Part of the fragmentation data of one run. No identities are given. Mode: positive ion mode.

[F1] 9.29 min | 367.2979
m/z 116.0521 (I=0.37); m/z 172.1144 (I=1.00); m/z 328.1379 (I=0.10)

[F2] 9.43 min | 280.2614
m/z 105.0334 (I=0.12); m/z 152.0615 (I=0.29); m/z 165.0690 (I=0.30); m/z 166.0759 (I=0.11); m/z 167.0845 (I=0.23); m/z 176.0612 (I=0.12); m/z 177.0685 (I=0.13); m/z 178.0765 (I=0.57); m/z 179.0828 (I=0.11); m/z 195.0789 (I=0.35); m/z 196.0833 (I=0.05); m/z 223.0741 (I=1.00); m/z 224.0780 (I=0.11); m/z 233.0582 (I=0.08); m/z 251.0691 (I=0.15)

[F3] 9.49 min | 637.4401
m/z 100.1115 (I=0.86); m/z 101.1149 (I=0.05); m/z 120.0437 (I=1.00); m/z 121.0471 (I=0.06); m/z 162.0542 (I=0.15); m/z 164.0697 (I=0.04); m/z 520.3240 (I=0.43); m/z 521.3288 (I=0.10); m/z 637.4386 (I=0.72)

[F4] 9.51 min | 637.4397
m/z 100.1115 (I=0.87); m/z 101.1143 (I=0.05); m/z 120.0436 (I=1.00); m/z 121.0471 (I=0.04); m/z 162.0539 (I=0.16); m/z 164.0707 (I=0.04); m/z 520.3247 (I=0.56); m/z 521.3274 (I=0.13); m/z 637.4396 (I=0.88)

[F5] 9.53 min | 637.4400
m/z 100.1113 (I=1.00); m/z 101.1145 (I=0.05); m/z 120.0440 (I=0.93); m/z 162.0542 (I=0.13); m/z 164.0698 (I=0.06); m/z 192.0623 (I=0.04); m/z 520.3237 (I=0.28); m/z 637.4385 (I=0.51)

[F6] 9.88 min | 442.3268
m/z 116.0521 (I=0.28); m/z 155.1533 (I=0.12); m/z 172.1144 (I=1.00); m/z 173.1174 (I=0.09); m/z 237.2310 (I=0.20)

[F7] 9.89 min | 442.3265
m/z 116.0520 (I=0.26); m/z 155.1531 (I=0.12); m/z 172.1142 (I=1.00); m/z 173.1172 (I=0.09); m/z 237.2306 (I=0.20)

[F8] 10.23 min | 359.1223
m/z 83.0843 (I=0.05); m/z 109.0748 (I=0.07); m/z 134.0947 (I=0.05); m/z 136.0200 (I=0.18); m/z 141.0469 (I=0.04); m/z 148.0205 (I=0.24); m/z 166.0665 (I=0.13); m/z 167.9924 (I=0.19); m/z 191.9924 (I=0.06); m/z 215.0615 (I=0.05); m/z 218.0615 (I=0.12); m/z 223.1255 (I=0.08); m/z 242.0068 (I=0.06); m/z 249.0497 (I=0.24); m/z 259.0329 (I=0.10); m/z 260.0185 (I=0.05); m/z 277.0439 (I=1.00); m/z 278.0467 (I=0.06); m/z 278.1252 (I=0.07); m/z 299.0646 (I=0.15); m/z 301.0781 (I=0.22); m/z 359.1253 (I=0.11)

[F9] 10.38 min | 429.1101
m/z 124.0209 (I=0.12); m/z 136.0226 (I=0.06); m/z 162.0359 (I=0.35); m/z 172.1145 (I=0.06); m/z 256.0121 (I=0.13); m/z 257.0192 (I=0.19); m/z 288.9904 (I=1.00); m/z 289.9942 (I=0.17); m/z 290.9893 (I=0.10); m/z 295.0358 (I=0.05); m/z 347.0322 (I=0.88); m/z 348.0373 (I=0.09); m/z 349.0295 (I=0.07); m/z 371.0663 (I=0.30); m/z 429.1107 (I=0.63)

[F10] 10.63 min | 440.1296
m/z 88.0209 (I=0.08); m/z 140.1426 (I=0.13); m/z 142.0676 (I=0.07); m/z 154.1570 (I=0.04); m/z 172.1144 (I=0.38); m/z 186.1306 (I=0.05); m/z 194.0078 (I=0.05); m/z 204.0830 (I=0.07); m/z 287.1556 (I=0.41); m/z 288.1595 (I=0.05); m/z 319.1280 (I=0.14); m/z 320.1355 (I=1.00); m/z 321.1382 (I=0.15); m/z 322.1339 (I=0.05)

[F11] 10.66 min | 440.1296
m/z 88.0209 (I=0.10); m/z 140.1429 (I=0.11); m/z 142.0675 (I=0.07); m/z 154.1586 (I=0.04); m/z 162.0356 (I=0.04); m/z 172.1143 (I=0.33); m/z 186.1293 (I=0.05); m/z 194.0081 (I=0.04); m/z 204.0828 (I=0.06); m/z 273.1420 (I=0.06); m/z 287.1557 (I=0.38); m/z 288.1593 (I=0.05); m/z 319.1280 (I=0.13); m/z 320.1354 (I=1.00); m/z 321.1387 (I=0.13); m/z 322.1329 (I=0.04)

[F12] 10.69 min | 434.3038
m/z 57.0694 (I=0.07); m/z 116.0518 (I=0.28); m/z 172.1141 (I=1.00); m/z 173.1188 (I=0.08); m/z 434.3033 (I=0.37)

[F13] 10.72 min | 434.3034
m/z 57.0691 (I=0.07); m/z 83.0869 (I=0.04); m/z 116.0521 (I=0.31); m/z 172.1143 (I=1.00); m/z 173.1158 (I=0.04); m/z 434.3001 (I=0.14)

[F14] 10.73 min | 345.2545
m/z 57.0694 (I=0.11); m/z 100.0752 (I=0.11); m/z 156.1372 (I=1.00); m/z 157.1413 (I=0.05)

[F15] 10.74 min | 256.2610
m/z 60.0432 (I=0.03); m/z 130.1579 (I=0.32); m/z 256.2610 (I=1.00)

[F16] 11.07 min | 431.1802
m/z 57.0694 (I=0.03); m/z 95.0320 (I=0.03); m/z 156.1368 (I=0.02); m/z 162.0360 (I=0.12); m/z 163.0407 (I=0.05); m/z 180.0466 (I=0.07); m/z 181.0498 (I=0.02); m/z 204.0806 (I=0.02); m/z 211.1199 (I=0.05); m/z 243.0764 (I=0.02); m/z 262.1221 (I=0.02); m/z 263.1295 (I=0.04); m/z 268.1909 (I=0.06); m/z 429.3138 (I=0.03); m/z 431.1802 (I=1.00)

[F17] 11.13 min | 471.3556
m/z 120.0433 (I=0.25); m/z 334.3080 (I=1.00); m/z 335.3109 (I=0.19)

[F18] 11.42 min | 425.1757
m/z 116.0521 (I=0.33); m/z 172.1144 (I=0.42); m/z 236.0583 (I=1.00); m/z 237.0609 (I=0.09); m/z 238.0543 (I=0.10)

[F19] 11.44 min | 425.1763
m/z 116.0524 (I=0.28); m/z 172.1149 (I=0.38); m/z 236.0581 (I=1.00); m/z 237.0606 (I=0.06); m/z 238.0526 (I=0.08); m/z 423.3344 (I=0.12)

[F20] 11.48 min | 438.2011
m/z 108.0679 (I=0.15); m/z 109.0747 (I=0.08); m/z 139.0322 (I=0.07); m/z 147.0908 (I=0.38); m/z 190.1458 (I=0.42); m/z 193.0654 (I=0.06); m/z 216.1584 (I=0.05); m/z 221.1087 (I=0.06); m/z 229.1685 (I=1.00); m/z 230.1714 (I=0.09); m/z 232.0899 (I=0.06); m/z 239.1455 (I=0.09); m/z 241.0645 (I=0.07); m/z 272.2224 (I=0.96); m/z 273.2271 (I=0.12); m/z 275.1447 (I=0.12); m/z 303.1879 (I=0.19); m/z 356.1235 (I=0.27); m/z 357.1259 (I=0.05); m/z 405.2214 (I=0.24); m/z 406.2249 (I=0.05); m/z 438.2010 (I=0.71)

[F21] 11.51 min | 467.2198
m/z 57.0694 (I=0.05); m/z 116.0525 (I=0.11); m/z 172.1144 (I=0.22); m/z 204.0861 (I=1.00); m/z 205.0900 (I=0.07); m/z 220.0777 (I=0.05); m/z 263.1332 (I=0.07); m/z 310.3082 (I=0.15)

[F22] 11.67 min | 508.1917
m/z 116.0518 (I=0.30); m/z 172.1140 (I=0.26); m/z 303.0967 (I=0.10); m/z 341.2060 (I=1.00); m/z 342.2090 (I=0.22); m/z 343.2030 (I=0.07)

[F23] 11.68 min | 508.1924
m/z 116.0518 (I=0.26); m/z 172.1142 (I=0.25); m/z 303.0963 (I=0.09); m/z 341.2060 (I=1.00); m/z 342.2088 (I=0.23); m/z 343.2031 (I=0.07)

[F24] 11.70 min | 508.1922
m/z 116.0518 (I=0.30); m/z 172.1141 (I=0.25); m/z 303.0964 (I=0.08); m/z 341.2056 (I=1.00); m/z 342.2085 (I=0.17); m/z 343.2030 (I=0.05)

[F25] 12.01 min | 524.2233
m/z 89.0594 (I=0.05); m/z 116.0521 (I=0.19); m/z 140.1423 (I=0.11); m/z 142.0672 (I=0.04); m/z 154.1589 (I=0.04); m/z 172.1142 (I=0.70); m/z 173.1175 (I=0.05); m/z 186.1296 (I=0.05); m/z 204.0853 (I=0.10); m/z 287.1556 (I=0.38); m/z 288.1587 (I=0.05); m/z 319.1279 (I=0.26); m/z 320.1353 (I=1.00); m/z 321.1379 (I=0.15); m/z 322.1346 (I=0.05); m/z 357.2372 (I=0.19); m/z 507.4224 (I=0.12); m/z 524.2236 (I=0.12)

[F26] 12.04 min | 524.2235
m/z 89.0591 (I=0.04); m/z 116.0518 (I=0.11); m/z 133.0841 (I=0.05); m/z 140.1424 (I=0.07); m/z 142.0674 (I=0.04); m/z 172.1140 (I=0.57); m/z 186.1296 (I=0.05); m/z 204.0852 (I=0.10); m/z 283.1731 (I=0.05); m/z 287.1556 (I=0.29); m/z 319.1272 (I=0.24); m/z 320.1353 (I=1.00); m/z 321.1375 (I=0.16); m/z 322.1334 (I=0.05); m/z 357.2372 (I=0.21); m/z 358.2408 (I=0.05); m/z 507.4226 (I=0.16); m/z 508.4266 (I=0.05); m/z 524.2231 (I=0.15)

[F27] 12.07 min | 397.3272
m/z 86.0952 (I=0.28); m/z 109.0748 (I=0.04); m/z 124.0208 (I=0.04); m/z 125.0242 (I=0.04); m/z 132.1010 (I=0.28); m/z 191.1541 (I=0.06); m/z 206.0972 (I=0.09); m/z 207.1035 (I=0.13); m/z 273.2285 (I=0.13); m/z 397.3260 (I=1.00)

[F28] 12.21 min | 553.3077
m/z 79.0202 (I=0.07); m/z 251.0442 (I=1.00); m/z 252.0481 (I=0.09); m/z 307.1068 (I=0.74); m/z 308.1100 (I=0.08); m/z 363.1694 (I=0.25); m/z 419.2318 (I=0.32); m/z 475.2942 (I=0.56); m/z 476.2964 (I=0.14)

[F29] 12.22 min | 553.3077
m/z 79.0208 (I=0.06); m/z 251.0446 (I=1.00); m/z 252.0484 (I=0.05); m/z 307.1074 (I=0.84); m/z 308.1110 (I=0.08); m/z 363.1691 (I=0.27); m/z 364.1709 (I=0.04); m/z 419.2327 (I=0.38); m/z 475.2946 (I=0.70); m/z 476.2973 (I=0.16)

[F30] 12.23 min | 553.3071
m/z 79.0201 (I=0.07); m/z 251.0448 (I=1.00); m/z 252.0493 (I=0.08); m/z 307.1067 (I=0.70); m/z 308.1125 (I=0.08); m/z 363.1689 (I=0.22); m/z 419.2310 (I=0.29); m/z 475.2960 (I=0.59); m/z 476.2970 (I=0.11)

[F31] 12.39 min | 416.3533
m/z 79.0204 (I=0.71); m/z 303.3018 (I=0.04); m/z 321.3124 (I=0.12); m/z 338.3392 (I=1.00); m/z 339.3424 (I=0.20)

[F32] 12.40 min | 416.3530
m/z 79.0206 (I=0.58); m/z 303.3016 (I=0.05); m/z 321.3134 (I=0.14); m/z 338.3396 (I=1.00); m/z 339.3430 (I=0.20)

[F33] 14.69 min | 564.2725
m/z 244.0786 (I=1.00); m/z 245.0842 (I=0.07); m/z 452.1446 (I=0.13); m/z 564.2719 (I=0.12)

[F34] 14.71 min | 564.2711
m/z 244.0786 (I=1.00); m/z 245.0812 (I=0.08); m/z 246.0733 (I=0.04); m/z 452.1478 (I=0.18); m/z 564.2723 (I=0.24)

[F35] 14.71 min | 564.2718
m/z 244.0781 (I=1.00); m/z 245.0808 (I=0.08); m/z 452.1465 (I=0.14); m/z 564.2703 (I=0.25)

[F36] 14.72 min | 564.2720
m/z 244.0786 (I=1.00); m/z 245.0817 (I=0.09); m/z 246.0751 (I=0.05); m/z 452.1486 (I=0.13); m/z 564.2722 (I=0.21)

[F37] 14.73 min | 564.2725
m/z 244.0787 (I=1.00); m/z 245.0814 (I=0.07); m/z 452.1468 (I=0.11); m/z 564.2724 (I=0.17)

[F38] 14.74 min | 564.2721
m/z 244.0779 (I=1.00); m/z 245.0802 (I=0.06); m/z 246.0779 (I=0.04); m/z 452.1489 (I=0.14); m/z 564.2686 (I=0.14)

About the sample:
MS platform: ESI-qQTOF Impact II
Sample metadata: run type: medium control; medium: A1 medium
Project: Streptomyces sp. BRA-346 ChemicalElicitation
Keywords: Marine Bacteria, Chemical Elicitation, Epoxyketone peptides, Proteasome inhibitors, Metabolomics, NP3_MS_Workflow
